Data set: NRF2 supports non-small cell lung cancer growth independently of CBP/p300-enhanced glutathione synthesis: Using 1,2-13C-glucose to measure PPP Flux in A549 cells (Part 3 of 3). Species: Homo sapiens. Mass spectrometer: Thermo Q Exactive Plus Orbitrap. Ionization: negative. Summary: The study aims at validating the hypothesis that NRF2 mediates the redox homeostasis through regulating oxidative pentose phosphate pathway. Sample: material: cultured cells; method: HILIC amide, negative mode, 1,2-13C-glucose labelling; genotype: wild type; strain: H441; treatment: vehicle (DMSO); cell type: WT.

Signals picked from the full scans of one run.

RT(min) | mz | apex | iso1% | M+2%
4.72 | 625.944 | 4.2e5 | - | -
4.72 | 633.890 | 4.0e5 | - | -
4.72 | 336.930 | 4.0e5 | - | -
4.73 | 632.953 | 3.5e6 | 10 | -
4.73 | 714.956 | 2.8e6 | - | -
4.73 | 619.020 | 2.4e6 | - | -
4.73 | 358.995 | 1.7e6 | - | -
4.73 | 61.227 | 1.5e6 | - | -
4.73 | 796.959 | 1.5e6 | - | -
4.73 | 580.960 | 1.3e6 | - | -
4.73 | 673.954 | 1.3e6 | - | -
4.73 | 276.992 | 1.2e6 | - | -
4.73 | 651.931 | 1.2e6 | - | -
4.73 | 692.974 | 1.2e6 | - | -
4.73 | 591.951 | 1.2e6 | - | -
4.73 | 596.955 | 9.8e5 | - | -
4.73 | 633.455 | 8.7e5 | 41 | -
4.73 | 523.002 | 8.2e5 | - | -
4.73 | 141.028 | 7.3e5 | - | -
4.73 | 562.920 | 6.7e5 | - | -
4.73 | 573.953 | 5.8e5 | - | -
4.73 | 418.933 | 5.1e5 | - | -
4.73 | 76.256 | 5.1e5 | - | -
4.73 | 498.957 | 5.1e5 | - | -
4.73 | 403.000 | 4.7e5 | - | -
4.73 | 812.849 | 4.4e5 | - | -
4.73 | 179.051 | 3.5e5 | - | -
4.73 | 144.024 | 3.1e5 | - | -
4.73 | 797.042 | 1.4e6 | - | -
4.73 | 621.961 | 1.1e6 | - | -
4.73 | 701.023 | 1.0e6 | - | -
4.73 | 440.998 | 9.3e5 | - | -
4.73 | 618.937 | 5.7e5 | - | -
4.73 | 70.338 | 5.7e5 | - | -
4.73 | 386.783 | 5.3e5 | - | -
4.73 | 126.955 | 5.0e5 | - | -
4.73 | 96.757 | 3.5e5 | - | -
4.74 | 141.071 | 3.8e6 | - | -
4.74 | 453.056 | 2.6e6 | - | -
4.74 | 430.990 | 1.4e6 | - | -
